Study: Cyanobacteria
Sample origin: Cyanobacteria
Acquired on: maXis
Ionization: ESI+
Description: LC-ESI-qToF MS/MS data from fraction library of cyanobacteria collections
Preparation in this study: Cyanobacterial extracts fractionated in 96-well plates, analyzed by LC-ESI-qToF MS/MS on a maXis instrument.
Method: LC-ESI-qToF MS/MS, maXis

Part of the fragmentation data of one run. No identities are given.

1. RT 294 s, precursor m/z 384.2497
msms:
  - mz: 171.102
    intensity: 0.068
  - mz: 185.080
    intensity: 0.207
  - mz: 198.090
    intensity: 0.077
  - mz: 207.098
    intensity: 0.526
  - mz: 269.175
    intensity: 0.131
  - mz: 284.163
    intensity: 0.064
  - mz: 286.168
    intensity: 0.063
  - mz: 298.176
    intensity: 0.153
  - mz: 307.160
    intensity: 0.081
  - mz: 309.203
    intensity: 1.000
  - mz: 329.316
    intensity: 0.062
  - mz: 338.208
    intensity: 0.078
  - mz: 366.234
    intensity: 0.091
  - mz: 384.250
    intensity: 0.451

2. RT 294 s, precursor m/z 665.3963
msms:
  - mz: 171.040
    intensity: 0.113
  - mz: 229.080
    intensity: 0.091
  - mz: 235.121
    intensity: 0.085
  - mz: 251.103
    intensity: 0.250
  - mz: 291.129
    intensity: 0.080
  - mz: 292.144
    intensity: 0.110
  - mz: 309.146
    intensity: 0.096
  - mz: 311.159
    intensity: 0.115
  - mz: 331.187
    intensity: 0.120
  - mz: 339.187
    intensity: 0.102
  - mz: 357.203
    intensity: 0.397
  - mz: 361.179
    intensity: 0.077
  - mz: 379.185
    intensity: 1.000
  - mz: 380.190
    intensity: 0.202

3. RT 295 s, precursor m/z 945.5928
msms:
  - mz: 211.063
    intensity: 0.598
  - mz: 285.114
    intensity: 0.496
  - mz: 303.126
    intensity: 0.966
  - mz: 304.133
    intensity: 0.328
  - mz: 307.159
    intensity: 0.462
  - mz: 315.125
    intensity: 0.589
  - mz: 321.136
    intensity: 0.331
  - mz: 325.166
    intensity: 0.286
  - mz: 355.157
    intensity: 1.000
  - mz: 373.168
    intensity: 0.887
  - mz: 379.187
    intensity: 0.292
  - mz: 659.378
    intensity: 0.814
  - mz: 660.384
    intensity: 0.428
  - mz: 663.382
    intensity: 0.306

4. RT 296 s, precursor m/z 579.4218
msms:
  - mz: 125.095
    intensity: 0.064
  - mz: 135.119
    intensity: 0.050
  - mz: 207.099
    intensity: 0.096
  - mz: 208.098
    intensity: 0.044
  - mz: 257.186
    intensity: 0.050
  - mz: 275.201
    intensity: 0.074
  - mz: 289.152
    intensity: 0.111
  - mz: 291.193
    intensity: 1.000
  - mz: 292.197
    intensity: 0.076
  - mz: 293.205
    intensity: 0.054
  - mz: 307.153
    intensity: 0.059
  - mz: 309.202
    intensity: 0.231
  - mz: 310.204
    intensity: 0.050
  - mz: 447.316
    intensity: 0.053

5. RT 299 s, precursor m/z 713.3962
msms:
  - mz: 185.081
    intensity: 0.117
  - mz: 211.067
    intensity: 0.082
  - mz: 251.103
    intensity: 0.229
  - mz: 291.130
    intensity: 0.079
  - mz: 292.138
    intensity: 0.118
  - mz: 309.143
    intensity: 0.080
  - mz: 310.175
    intensity: 0.114
  - mz: 333.144
    intensity: 0.116
  - mz: 350.267
    intensity: 0.100
  - mz: 354.243
    intensity: 0.125
  - mz: 361.175
    intensity: 0.169
  - mz: 379.185
    intensity: 1.000
  - mz: 380.191
    intensity: 0.369
  - mz: 384.251
    intensity: 0.636

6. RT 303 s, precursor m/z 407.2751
msms:
  - mz: 98.978
    intensity: 0.068
  - mz: 119.085
    intensity: 0.041
  - mz: 121.158
    intensity: 0.049
  - mz: 139.047
    intensity: 0.059
  - mz: 143.082
    intensity: 0.044
  - mz: 191.044
    intensity: 0.043
  - mz: 193.084
    intensity: 0.044
  - mz: 219.095
    intensity: 0.048
  - mz: 220.077
    intensity: 0.056
  - mz: 237.181
    intensity: 0.102
  - mz: 286.077
    intensity: 0.046
  - mz: 388.311
    intensity: 0.044
  - mz: 405.231
    intensity: 0.043
  - mz: 407.276
    intensity: 1.000

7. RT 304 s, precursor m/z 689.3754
msms:
  - mz: 311.160
    intensity: 0.459
  - mz: 315.126
    intensity: 0.098
  - mz: 333.149
    intensity: 0.063
  - mz: 339.157
    intensity: 0.065
  - mz: 339.196
    intensity: 0.124
  - mz: 340.200
    intensity: 0.109
  - mz: 341.199
    intensity: 0.093
  - mz: 355.137
    intensity: 0.074
  - mz: 355.164
    intensity: 0.087
  - mz: 357.203
    intensity: 1.000
  - mz: 358.203
    intensity: 0.216
  - mz: 359.205
    intensity: 0.072
  - mz: 379.188
    intensity: 0.070
  - mz: 612.301
    intensity: 0.078

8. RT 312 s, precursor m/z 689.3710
msms:
  - mz: 189.088
    intensity: 0.078
  - mz: 230.129
    intensity: 0.138
  - mz: 231.130
    intensity: 0.034
  - mz: 247.133
    intensity: 0.061
  - mz: 259.129
    intensity: 0.046
  - mz: 271.131
    intensity: 0.251
  - mz: 276.193
    intensity: 0.035
  - mz: 339.192
    intensity: 0.158
  - mz: 340.198
    intensity: 0.034
  - mz: 350.267
    intensity: 0.071
  - mz: 355.157
    intensity: 0.047
  - mz: 357.203
    intensity: 1.000
  - mz: 358.208
    intensity: 0.193
  - mz: 363.215
    intensity: 0.076

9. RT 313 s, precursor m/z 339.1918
msms:
  - mz: 124.084
    intensity: 0.053
  - mz: 137.059
    intensity: 0.203
  - mz: 147.112
    intensity: 0.058
  - mz: 206.115
    intensity: 0.092
  - mz: 207.119
    intensity: 0.076
  - mz: 249.180
    intensity: 0.132
  - mz: 264.107
    intensity: 0.058
  - mz: 277.180
    intensity: 1.000
  - mz: 278.180
    intensity: 0.147
  - mz: 299.192
    intensity: 0.056
  - mz: 320.124
    intensity: 0.055
  - mz: 323.196
    intensity: 0.106
  - mz: 337.099
    intensity: 0.054
  - mz: 339.194
    intensity: 0.875

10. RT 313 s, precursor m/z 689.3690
msms:
  - mz: 189.088
    intensity: 0.047
  - mz: 230.128
    intensity: 0.150
  - mz: 247.131
    intensity: 0.034
  - mz: 259.131
    intensity: 0.042
  - mz: 271.131
    intensity: 0.216
  - mz: 339.191
    intensity: 0.193
  - mz: 340.196
    intensity: 0.040
  - mz: 350.267
    intensity: 0.030
  - mz: 355.161
    intensity: 0.074
  - mz: 357.204
    intensity: 1.000
  - mz: 358.208
    intensity: 0.256
  - mz: 359.210
    intensity: 0.033
  - mz: 363.212
    intensity: 0.068
  - mz: 373.169
    intensity: 0.030

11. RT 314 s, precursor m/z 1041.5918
msms:
  - mz: 235.066
    intensity: 0.180
  - mz: 275.096
    intensity: 0.808
  - mz: 276.101
    intensity: 0.153
  - mz: 287.094
    intensity: 0.127
  - mz: 293.109
    intensity: 0.124
  - mz: 355.157
    intensity: 1.000
  - mz: 356.157
    intensity: 0.267
  - mz: 361.170
    intensity: 0.126
  - mz: 373.168
    intensity: 0.449
  - mz: 374.172
    intensity: 0.234
  - mz: 379.180
    intensity: 0.153
  - mz: 391.181
    intensity: 0.122
  - mz: 591.292
    intensity: 0.252
  - mz: 713.394
    intensity: 0.190

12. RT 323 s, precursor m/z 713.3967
msms:
  - mz: 171.044
    intensity: 0.054
  - mz: 172.046
    intensity: 0.088
  - mz: 173.053
    intensity: 0.049
  - mz: 197.060
    intensity: 0.050
  - mz: 253.080
    intensity: 0.059
  - mz: 287.035
    intensity: 0.046
  - mz: 361.174
    intensity: 0.428
  - mz: 362.176
    intensity: 0.167
  - mz: 374.264
    intensity: 0.054
  - mz: 377.155
    intensity: 0.062
  - mz: 377.209
    intensity: 0.051
  - mz: 379.185
    intensity: 1.000
  - mz: 380.187
    intensity: 0.215
  - mz: 393.128
    intensity: 0.048

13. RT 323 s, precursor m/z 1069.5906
msms:
  - mz: 171.041
    intensity: 0.127
  - mz: 213.046
    intensity: 0.232
  - mz: 253.082
    intensity: 0.316
  - mz: 275.056
    intensity: 0.132
  - mz: 281.080
    intensity: 0.123
  - mz: 355.155
    intensity: 0.221
  - mz: 361.175
    intensity: 0.544
  - mz: 362.180
    intensity: 0.189
  - mz: 379.183
    intensity: 0.228
  - mz: 401.167
    intensity: 0.140
  - mz: 687.200
    intensity: 0.129
  - mz: 735.378
    intensity: 1.000
  - mz: 736.381
    intensity: 0.415
  - mz: 737.366
    intensity: 0.167

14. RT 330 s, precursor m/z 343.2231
msms:
  - mz: 137.063
    intensity: 0.063
  - mz: 146.102
    intensity: 0.066
  - mz: 193.121
    intensity: 0.063
  - mz: 197.097
    intensity: 0.066
  - mz: 203.039
    intensity: 0.071
  - mz: 216.107
    intensity: 0.071
  - mz: 217.079
    intensity: 0.063
  - mz: 302.235
    intensity: 0.068
  - mz: 312.190
    intensity: 0.066
  - mz: 323.223
    intensity: 0.072
  - mz: 337.178
    intensity: 0.073
  - mz: 341.119
    intensity: 0.062
  - mz: 341.212
    intensity: 0.101
  - mz: 343.223
    intensity: 1.000

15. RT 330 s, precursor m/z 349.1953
msms:
  - mz: 110.978
    intensity: 0.081
  - mz: 117.070
    intensity: 0.095
  - mz: 122.097
    intensity: 0.077
  - mz: 145.098
    intensity: 0.077
  - mz: 147.118
    intensity: 0.090
  - mz: 186.138
    intensity: 0.081
  - mz: 187.148
    intensity: 0.079
  - mz: 189.118
    intensity: 0.079
  - mz: 210.101
    intensity: 0.083
  - mz: 230.152
    intensity: 0.081
  - mz: 231.168
    intensity: 0.143
  - mz: 251.198
    intensity: 0.085
  - mz: 301.208
    intensity: 0.090
  - mz: 349.196
    intensity: 1.000

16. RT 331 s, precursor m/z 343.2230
msms:
  - mz: 71.003
    intensity: 0.041
  - mz: 139.073
    intensity: 0.050
  - mz: 146.030
    intensity: 0.044
  - mz: 185.116
    intensity: 0.043
  - mz: 191.066
    intensity: 0.051
  - mz: 196.089
    intensity: 0.047
  - mz: 249.147
    intensity: 0.074
  - mz: 301.209
    intensity: 0.043
  - mz: 323.222
    intensity: 0.043
  - mz: 325.207
    intensity: 0.127
  - mz: 340.681
    intensity: 0.063
  - mz: 341.181
    intensity: 0.078
  - mz: 341.253
    intensity: 0.046
  - mz: 343.223
    intensity: 1.000

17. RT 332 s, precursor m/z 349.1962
msms:
  - mz: 103.052
    intensity: 0.089
  - mz: 105.067
    intensity: 0.087
  - mz: 147.121
    intensity: 0.098
  - mz: 187.147
    intensity: 0.090
  - mz: 195.098
    intensity: 0.082
  - mz: 211.089
    intensity: 0.082
  - mz: 227.064
    intensity: 0.090
  - mz: 252.098
    intensity: 0.089
  - mz: 252.234
    intensity: 0.093
  - mz: 272.205
    intensity: 0.074
  - mz: 287.864
    intensity: 0.085
  - mz: 307.122
    intensity: 0.076
  - mz: 347.211
    intensity: 0.171
  - mz: 349.198
    intensity: 1.000

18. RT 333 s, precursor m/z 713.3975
msms:
  - mz: 145.101
    intensity: 0.112
  - mz: 161.021
    intensity: 0.097
  - mz: 162.024
    intensity: 0.114
  - mz: 173.018
    intensity: 0.472
  - mz: 174.020
    intensity: 0.199
  - mz: 202.164
    intensity: 0.102
  - mz: 349.271
    intensity: 0.112
  - mz: 361.176
    intensity: 0.233
  - mz: 363.245
    intensity: 0.125
  - mz: 379.184
    intensity: 1.000
  - mz: 380.188
    intensity: 0.216
  - mz: 380.259
    intensity: 0.361
  - mz: 381.194
    intensity: 0.188
  - mz: 381.264
    intensity: 0.127

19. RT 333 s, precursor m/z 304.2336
msms:
  - mz: 117.069
    intensity: 0.423
  - mz: 131.084
    intensity: 0.258
  - mz: 132.090
    intensity: 0.227
  - mz: 133.102
    intensity: 0.175
  - mz: 135.116
    intensity: 0.165
  - mz: 136.117
    intensity: 0.192
  - mz: 143.088
    intensity: 0.126
  - mz: 145.101
    intensity: 0.165
  - mz: 147.113
    intensity: 0.126
  - mz: 159.122
    intensity: 0.212
  - mz: 284.214
    intensity: 0.138
  - mz: 301.219
    intensity: 0.151
  - mz: 302.218
    intensity: 1.000
  - mz: 304.233
    intensity: 0.299

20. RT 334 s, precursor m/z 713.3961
msms:
  - mz: 148.128
    intensity: 0.073
  - mz: 161.062
    intensity: 0.074
  - mz: 171.045
    intensity: 0.074
  - mz: 173.018
    intensity: 0.413
  - mz: 361.176
    intensity: 0.126
  - mz: 361.234
    intensity: 0.088
  - mz: 379.184
    intensity: 1.000
  - mz: 379.243
    intensity: 0.086
  - mz: 380.190
    intensity: 0.252
  - mz: 380.254
    intensity: 0.195
  - mz: 381.204
    intensity: 0.215
  - mz: 382.264
    intensity: 0.107
  - mz: 450.710
    intensity: 0.082
  - mz: 709.391
    intensity: 0.078

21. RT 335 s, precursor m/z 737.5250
msms:
  - mz: 99.045
    intensity: 0.051
  - mz: 136.076
    intensity: 0.049
  - mz: 231.946
    intensity: 0.048
  - mz: 233.111
    intensity: 0.046
  - mz: 236.148
    intensity: 0.053
  - mz: 316.261
    intensity: 0.135
  - mz: 317.268
    intensity: 0.069
  - mz: 318.264
    intensity: 0.046
  - mz: 379.983
    intensity: 0.045
  - mz: 380.259
    intensity: 1.000
  - mz: 381.261
    intensity: 0.260
  - mz: 401.158
    intensity: 0.073
  - mz: 401.226
    intensity: 0.071
  - mz: 735.395
    intensity: 0.047

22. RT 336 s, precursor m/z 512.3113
msms:
  - mz: 105.072
    intensity: 0.106
  - mz: 147.117
    intensity: 0.122
  - mz: 189.167
    intensity: 0.094
  - mz: 225.083
    intensity: 0.088
  - mz: 227.142
    intensity: 0.083
  - mz: 249.111
    intensity: 0.097
  - mz: 254.051
    intensity: 0.085
  - mz: 283.157
    intensity: 0.110
  - mz: 301.219
    intensity: 0.105
  - mz: 328.212
    intensity: 1.000
  - mz: 329.218
    intensity: 0.365
  - mz: 341.225
    intensity: 0.086
  - mz: 346.191
    intensity: 0.085
  - mz: 509.282
    intensity: 0.091

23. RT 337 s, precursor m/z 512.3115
msms:
  - mz: 131.090
    intensity: 0.088
  - mz: 149.144
    intensity: 0.094
  - mz: 159.143
    intensity: 0.170
  - mz: 187.027
    intensity: 0.133
  - mz: 195.054
    intensity: 0.098
  - mz: 197.191
    intensity: 0.219
  - mz: 211.086
    intensity: 0.093
  - mz: 233.075
    intensity: 0.093
  - mz: 245.072
    intensity: 0.099
  - mz: 283.154
    intensity: 0.153
  - mz: 328.212
    intensity: 1.000
  - mz: 329.215
    intensity: 0.214
  - mz: 373.170
    intensity: 0.185
  - mz: 401.170
    intensity: 0.128

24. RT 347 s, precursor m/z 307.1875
msms:
  - mz: 107.006
    intensity: 0.091
  - mz: 138.066
    intensity: 0.105
  - mz: 172.098
    intensity: 0.078
  - mz: 179.094
    intensity: 0.061
  - mz: 193.083
    intensity: 0.230
  - mz: 194.089
    intensity: 0.104
  - mz: 211.185
    intensity: 0.056
  - mz: 277.146
    intensity: 0.073
  - mz: 287.241
    intensity: 0.059
  - mz: 304.233
    intensity: 0.078
  - mz: 305.081
    intensity: 0.089
  - mz: 305.158
    intensity: 0.335
  - mz: 305.211
    intensity: 0.092
  - mz: 307.189
    intensity: 1.000

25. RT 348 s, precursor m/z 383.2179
msms:
  - mz: 167.091
    intensity: 0.126
  - mz: 211.070
    intensity: 0.339
  - mz: 252.106
    intensity: 0.144
  - mz: 255.135
    intensity: 0.119
  - mz: 296.170
    intensity: 0.146
  - mz: 307.184
    intensity: 0.420
  - mz: 325.175
    intensity: 0.122
  - mz: 337.177
    intensity: 1.000
  - mz: 338.179
    intensity: 0.248
  - mz: 363.187
    intensity: 0.173
  - mz: 364.195
    intensity: 0.126
  - mz: 367.223
    intensity: 0.197
  - mz: 381.194
    intensity: 0.203
  - mz: 383.219
    intensity: 0.381

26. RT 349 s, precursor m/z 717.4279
msms:
  - mz: 211.070
    intensity: 0.257
  - mz: 251.100
    intensity: 0.144
  - mz: 359.221
    intensity: 0.439
  - mz: 360.225
    intensity: 0.104
  - mz: 361.179
    intensity: 0.144
  - mz: 363.194
    intensity: 0.142
  - mz: 364.156
    intensity: 0.123
  - mz: 364.191
    intensity: 0.118
  - mz: 365.211
    intensity: 0.123
  - mz: 381.199
    intensity: 1.000
  - mz: 382.202
    intensity: 0.260
  - mz: 383.220
    intensity: 0.432
  - mz: 398.174
    intensity: 0.120
  - mz: 467.189
    intensity: 0.114

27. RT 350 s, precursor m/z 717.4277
msms:
  - mz: 189.082
    intensity: 0.146
  - mz: 212.070
    intensity: 0.115
  - mz: 252.110
    intensity: 0.148
  - mz: 293.116
    intensity: 0.159
  - mz: 299.129
    intensity: 0.161
  - mz: 337.172
    intensity: 0.128
  - mz: 359.221
    intensity: 0.179
  - mz: 363.186
    intensity: 0.208
  - mz: 364.183
    intensity: 0.115
  - mz: 381.199
    intensity: 1.000
  - mz: 382.203
    intensity: 0.192
  - mz: 383.216
    intensity: 0.233
  - mz: 396.288
    intensity: 0.107
  - mz: 715.437
    intensity: 0.113

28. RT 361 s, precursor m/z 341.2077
msms:
  - mz: 129.070
    intensity: 0.294
  - mz: 131.088
    intensity: 0.225
  - mz: 133.102
    intensity: 0.279
  - mz: 147.115
    intensity: 0.190
  - mz: 169.105
    intensity: 0.187
  - mz: 173.134
    intensity: 0.381
  - mz: 177.087
    intensity: 0.214
  - mz: 189.123
    intensity: 0.225
  - mz: 191.110
    intensity: 0.222
  - mz: 203.107
    intensity: 0.218
  - mz: 215.109
    intensity: 0.227
  - mz: 307.204
    intensity: 0.218
  - mz: 325.214
    intensity: 1.000
  - mz: 341.207
    intensity: 0.780

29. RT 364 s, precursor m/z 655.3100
msms:
  - mz: 301.212
    intensity: 0.154
  - mz: 319.231
    intensity: 0.166
  - mz: 367.215
    intensity: 0.080
  - mz: 385.236
    intensity: 0.104
  - mz: 414.262
    intensity: 0.079
  - mz: 449.201
    intensity: 0.083
  - mz: 548.230
    intensity: 0.094
  - mz: 567.248
    intensity: 0.086
  - mz: 577.241
    intensity: 0.220
  - mz: 595.285
    intensity: 0.340
  - mz: 596.294
    intensity: 0.127
  - mz: 627.278
    intensity: 0.179
  - mz: 637.259
    intensity: 0.118
  - mz: 655.310
    intensity: 1.000

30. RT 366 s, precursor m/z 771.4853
msms:
  - mz: 160.053
    intensity: 0.086
  - mz: 233.181
    intensity: 0.117
  - mz: 279.130
    intensity: 0.090
  - mz: 282.148
    intensity: 0.104
  - mz: 304.106
    intensity: 0.090
  - mz: 307.185
    intensity: 0.111
  - mz: 309.145
    intensity: 0.092
  - mz: 315.225
    intensity: 0.090
  - mz: 319.156
    intensity: 0.130
  - mz: 371.166
    intensity: 0.094
  - mz: 383.151
    intensity: 0.090
  - mz: 387.247
    intensity: 0.140
  - mz: 407.217
    intensity: 0.129
  - mz: 771.484
    intensity: 1.000
